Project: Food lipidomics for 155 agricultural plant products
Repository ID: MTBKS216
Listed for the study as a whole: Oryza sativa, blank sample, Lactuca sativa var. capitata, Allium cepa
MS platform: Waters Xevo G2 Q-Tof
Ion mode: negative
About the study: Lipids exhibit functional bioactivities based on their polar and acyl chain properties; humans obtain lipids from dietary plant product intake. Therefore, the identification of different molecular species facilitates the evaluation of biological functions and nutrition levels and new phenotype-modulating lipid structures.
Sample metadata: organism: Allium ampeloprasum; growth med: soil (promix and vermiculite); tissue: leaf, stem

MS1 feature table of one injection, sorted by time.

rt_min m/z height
0.30 448.104 2.0e2
0.31 493.058 5.2e2
0.31 356.116 2.5e2
0.31 420.883 6.1e2
0.31 146.962 5.0e2
0.31 138.990 4.5e2
0.31 417.213 4.0e2
0.31 343.121 4.0e2
0.31 785.202 7.3e2
0.31 219.056 5.0e2
0.31 121.001 3.5e2
0.31 234.868 3.0e2
0.31 872.484 2.7e2
0.31 872.216 2.5e2
0.31 246.019 2.3e2
0.31 120.977 1.9e2
0.32 158.996 5.5e2
0.32 174.959 2.9e2
0.32 210.992 2.4e2
0.32 120.994 6.4e2
0.32 377.097 5.2e2
0.32 404.104 3.6e2
0.32 846.468 3.4e2
0.32 448.186 2.0e2
0.33 219.051 4.0e2
0.33 274.952 1.9e2
0.33 206.975 4.0e2
0.33 755.187 2.6e2
0.34 173.845 4.8e2
0.34 303.922 3.0e2
0.34 297.060 3.0e2
0.34 251.019 2.4e2
0.34 504.008 2.7e2
0.34 373.013 2.4e2
0.35 871.471 5.3e2
0.35 785.195 3.0e2
0.35 249.009 7.7e2
0.35 329.072 2.7e2
0.35 263.021 2.5e2
0.35 137.007 2.0e2
